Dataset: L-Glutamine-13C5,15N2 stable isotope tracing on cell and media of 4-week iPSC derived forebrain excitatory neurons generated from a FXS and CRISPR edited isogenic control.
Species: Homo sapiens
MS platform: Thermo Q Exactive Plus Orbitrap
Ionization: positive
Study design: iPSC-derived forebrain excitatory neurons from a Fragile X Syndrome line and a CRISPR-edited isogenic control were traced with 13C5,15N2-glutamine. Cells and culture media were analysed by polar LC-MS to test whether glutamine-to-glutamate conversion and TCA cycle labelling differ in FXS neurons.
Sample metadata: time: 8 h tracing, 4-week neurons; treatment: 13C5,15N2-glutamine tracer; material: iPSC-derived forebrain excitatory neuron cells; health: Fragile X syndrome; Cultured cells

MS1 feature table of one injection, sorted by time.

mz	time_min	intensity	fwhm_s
130.123	14.56	7.1e4	164
251.174	14.56	6.8e4	12
265.112	14.56	4.5e4	25
114.105	14.58	6.0e4	52
179.093	14.58	4.2e4	25
228.123	14.63	5.4e4	57
186.149	14.63	4.7e4	32
183.149	14.63	4.3e4	12
194.154	14.63	4.2e4	38
274.057	14.63	4.0e4	12
368.185	14.63	3.7e4	12
182.118	14.66	5.5e4	91
290.884	14.66	4.4e4	9
123.007	14.66	4.1e4	29
123.117	14.66	4.0e4	16
159.157	14.66	3.6e4	16
129.139	14.66	3.5e4	16
167.154	14.68	5.6e4	39
189.123	14.68	5.5e4	46
150.074	14.68	5.5e4	22
182.081	14.68	4.8e4	28
199.015	14.68	4.6e4	22
286.310	14.68	4.5e4	57
365.207	14.68	4.4e4	15
112.062	14.68	4.2e4	13
137.984	14.70	1.4e5	178
351.937	14.70	7.0e4	122
235.180	14.70	5.0e4	49
212.106	14.70	4.7e4	39
389.345	14.70	3.9e4	6
309.227	14.73	6.0e4	104
175.122	14.73	4.9e4	28
142.142	14.73	4.1e4	19
184.920	14.73	4.0e4	16
71.069	14.73	3.9e4	19
291.640	14.73	3.8e4	26
96.064	14.73	3.5e4	13
340.268	14.75	6.2e4	129
383.217	14.75	6.0e4	44
79.042	14.75	5.4e4	67
107.086	14.75	4.4e4	15
240.142	14.75	4.2e4	15
254.175	14.75	4.2e4	16
251.146	14.78	6.0e4	12
195.113	14.78	5.3e4	26
170.081	14.78	5.2e4	81
164.092	14.78	4.5e4	23
209.165	14.80	5.2e4	75
212.033	14.80	4.7e4	33
238.180	14.80	4.6e4	23
133.101	14.80	4.4e4	25
185.165	14.82	4.1e4	16
121.973	14.82	3.4e4	9
285.200	14.82	3.3e4	6
204.087	14.82	3.3e4	10
168.069	14.85	9.5e4	13
398.264	14.85	3.5e4	7
175.090	14.85	2.7e4	10
83.050	14.87	6.2e4	117
211.108	14.87	5.0e4	32
139.075	14.87	4.1e4	14
212.128	14.87	4.1e4	9
145.934	14.90	4.8e4	43
219.989	14.92	8.7e4	178
117.091	14.92	5.3e4	28
123.081	14.92	4.3e4	23
389.345	14.92	4.1e4	10
126.078	14.92	3.8e4	9
260.912	14.95	4.7e4	33
162.112	14.95	4.6e4	80
134.081	14.95	4.5e4	17
172.146	14.95	4.2e4	12
211.097	14.95	3.8e4	10
261.946	14.97	4.5e4	14
105.070	14.99	5.0e4	16
135.081	15.02	4.8e4	56
181.031	15.04	1.2e5	145
268.893	15.04	4.9e4	83
250.892	15.04	4.8e4	12
213.148	15.04	4.5e4	30
218.955	15.04	4.3e4	17
186.961	15.07	8.3e4	214
273.142	15.07	6.4e4	39
142.098	15.07	5.4e4	58
123.007	15.07	5.0e4	10
176.092	15.07	3.8e4	16
163.033	15.09	1.0e5	143
251.174	15.09	6.3e4	40
291.640	15.09	5.8e4	22
163.087	15.09	4.5e4	22
88.079	15.09	4.1e4	7
230.175	15.09	4.0e4	16
202.144	15.09	3.5e4	14
78.956	15.11	6.1e4	187
145.170	15.11	5.0e4	27
192.138	15.11	4.9e4	75
181.122	15.11	4.7e4	38
117.091	15.11	4.7e4	82
114.105	15.11	4.3e4	29
158.093	15.11	4.3e4	17
